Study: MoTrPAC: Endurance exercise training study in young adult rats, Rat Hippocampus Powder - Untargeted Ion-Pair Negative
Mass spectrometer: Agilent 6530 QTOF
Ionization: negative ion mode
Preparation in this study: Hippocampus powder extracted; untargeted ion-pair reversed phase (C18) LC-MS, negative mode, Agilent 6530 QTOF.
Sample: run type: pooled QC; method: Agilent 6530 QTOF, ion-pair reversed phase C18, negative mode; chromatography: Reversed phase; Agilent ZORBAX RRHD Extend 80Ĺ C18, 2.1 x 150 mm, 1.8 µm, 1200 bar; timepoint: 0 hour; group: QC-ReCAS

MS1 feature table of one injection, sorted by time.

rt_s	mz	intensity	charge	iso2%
935	796.437	3.1e3	1	-
935	782.571	2.7e3	1	-
935	485.145	2.6e3	-	-
935	799.413	2.3e3	-	-
935	634.221	2.3e3	-	-
935	637.195	2.0e3	-	-
935	487.140	1.8e3	-	-
935	793.459	1.7e3	-	-
935	640.170	1.6e3	-	-
935	595.995	1.6e3	-	-
935	555.284	1.5e3	-	-
935	643.236	1.3e3	-	-
935	511.018	1.3e3	-	-
935	762.505	1.2e3	-	-
935	592.365	1.0e3	-	-
935	880.570	1.0e3	-	-
935	484.277	1.0e3	-	-
935	603.263	9.9e2	-	-
936	541.326	3.6e3	1	-
936	538.352	3.4e3	1	-
936	716.234	2.9e3	1	-
936	609.277	2.5e3	-	-
936	609.354	2.5e3	-	-
936	466.296	2.2e3	-	-
936	682.393	1.9e3	-	-
936	556.983	1.6e3	-	-
936	546.283	1.6e3	-	-
936	554.009	1.5e3	-	-
936	801.214	1.5e3	-	-
936	886.191	1.1e3	-	-
936	872.504	1.0e3	-	-
936	520.312	9.1e2	-	-
937	723.376	2.9e3	1	-
937	772.436	2.3e3	-	-
937	812.585	2.2e3	1	-
937	606.379	2.2e3	1	-
937	651.373	1.4e3	-	-
937	457.318	1.3e3	-	-
937	594.343	1.2e3	-	-
937	656.316	1.2e3	-	-
937	328.199	9.0e2	-	-
938	826.596	2.1e3	-	-
938	650.368	1.9e3	-	-
938	547.281	1.6e3	-	-
938	769.463	1.4e3	-	-
938	996.225	1.2e3	-	-
938	1166.179	8.9e2	-	-
939	800.581	3.0e3	1	-
939	870.584	2.8e3	1	-
939	701.147	2.0e3	-	-
939	752.417	1.8e3	1	-
939	680.297	1.8e3	-	-
939	698.173	1.7e3	-	-
939	614.199	1.4e3	-	-
939	911.246	1.4e3	-	-
939	859.544	1.4e3	-	-
939	759.570	1.4e3	-	-
939	758.575	1.4e3	-	-
939	677.325	1.0e3	-	-
939	826.274	1.0e3	-	-
939	347.221	9.2e2	-	-
939	614.394	8.5e2	-	-
939	628.415	8.5e2	-	-
939	1081.203	8.3e2	-	-
940	241.218	3.3e3	1	-
940	1050.662	3.0e3	1	37
940	947.866	2.1e3	1	-
940	521.457	2.1e3	1	-
940	764.523	2.0e3	-	-
940	836.389	1.7e3	-	-
940	494.327	1.4e3	-	-
940	856.568	1.4e3	-	-
940	1129.689	1.3e3	1	-
940	653.342	1.2e3	-	-
940	619.543	1.2e3	-	-
940	1090.802	1.1e3	1	-
940	1025.842	1.0e3	1	-
940	874.559	9.4e2	-	-
940	895.630	9.2e2	-	-
940	1053.637	9.0e2	-	-
941	1185.900	3.4e3	1	41
941	750.641	2.6e3	-	-
941	834.416	1.8e3	-	-
941	533.397	1.7e3	1	-
941	642.396	1.6e3	-	-
941	1132.663	1.5e3	-	-
941	570.328	1.5e3	-	-
941	912.445	1.4e3	-	-
941	495.303	1.4e3	-	-
941	379.159	1.3e3	-	-
941	909.470	1.2e3	-	-
941	845.663	1.1e3	-	-
941	675.413	1.1e3	-	-
941	657.441	9.6e2	-	-
941	1003.369	8.6e2	-	-
942	534.167	2.9e3	-	-
942	616.169	2.5e3	1	-
942	692.224	2.3e3	-	-
942	569.490	2.1e3	-	-
942	915.417	1.8e3	1	-
942	695.198	1.8e3	1	-
942	689.249	1.8e3	-	-
942	918.393	1.8e3	-	-
942	619.144	1.5e3	-	-
942	678.394	1.4e3	1	-
942	611.527	1.1e3	-	-
942	786.125	1.0e3	-	-
942	1135.638	9.4e2	-	-
942	625.442	9.3e2	-	-
942	963.511	8.6e2	-	-
943	526.247	2.9e3	-	-
943	544.288	2.2e3	-	-
943	604.532	2.0e3	-	-
943	704.121	1.5e3	-	-
943	496.311	1.5e3	-	-
943	923.553	1.4e3	-	-
943	789.101	1.2e3	-	-
943	696.409	9.2e2	-	-
943	774.225	9.0e2	-	-
944	798.452	2.5e3	1	-
944	760.587	1.6e3	-	-
944	1016.700	1.4e3	-	-
944	795.478	1.2e3	-	-
944	396.147	1.0e3	-	-
945	706.312	2.1e3	-	-
945	763.488	2.0e3	-	-
945	983.708	2.0e3	1	-
945	659.508	1.8e3	-	-
945	965.527	1.5e3	-	-
945	674.404	1.5e3	-	-
945	884.600	1.4e3	-	-
945	838.598	1.1e3	-	-
945	703.342	1.1e3	-	-
945	429.224	9.6e2	-	-
945	384.311	9.0e2	-	-
945	666.185	8.7e2	-	-
946	499.204	2.9e3	-	-
946	578.233	2.3e3	1	-
946	766.463	2.2e3	-	-
946	581.208	2.1e3	-	-
946	575.257	2.1e3	-	-
946	511.160	2.0e3	-	-
946	824.598	1.4e3	-	-
946	887.575	1.4e3	1	-
946	584.182	1.3e3	-	-
946	710.424	1.2e3	-	-
946	805.442	1.0e3	-	-
946	638.985	1.0e3	-	-
946	654.432	1.0e3	-	-
946	429.369	8.7e2	-	-
946	665.093	8.5e2	-	-
946	625.345	8.4e2	-	-
947	547.472	2.7e3	1	-
947	937.589	1.4e3	-	-
947	798.274	1.3e3	-	-
947	660.234	1.2e3	-	-
947	934.612	1.0e3	-	-
947	628.319	1.0e3	-	-
947	769.426	9.6e2	-	-
947	560.328	8.7e2	-	-
947	968.232	8.3e2	-	-
948	495.299	2.0e3	-	-
948	1108.713	1.9e3	1	-
948	544.280	1.9e3	-	-
948	651.458	1.2e3	-	-
948	771.448	1.2e3	-	-
948	746.382	1.2e3	-	-
948	905.513	1.1e3	-	-
948	1193.691	1.0e3	-	-
948	568.315	9.5e2	-	-
948	634.369	9.1e2	-	-
948	633.035	9.1e2	-	-
949	790.596	3.3e3	1	-
949	431.239	3.2e3	-	-
949	557.457	2.4e3	-	-
949	516.216	1.9e3	-	-
949	544.343	1.8e3	-	-
949	771.439	1.7e3	1	-
949	437.188	1.7e3	-	-
949	316.921	1.7e3	-	-
949	623.524	1.5e3	-	-
949	513.242	1.3e3	-	-
949	535.472	1.2e3	-	-
949	464.312	1.1e3	-	-
949	736.436	1.1e3	-	-
949	307.999	1.1e3	-	-
949	508.338	1.1e3	-	-
949	548.341	9.3e2	-	-
949	598.221	9.3e2	-	-
949	669.625	9.0e2	-	-
949	842.290	8.6e2	-	-
950	434.215	2.9e3	-	-
950	598.969	1.5e3	-	-
950	907.527	1.5e3	-	-
950	465.319	1.2e3	-	-
950	713.295	1.2e3	-	-
950	967.540	1.0e3	-	-
951	953.041	1.1e3	-	-
951	519.191	1.1e3	-	-
951	888.493	8.8e2	-	-
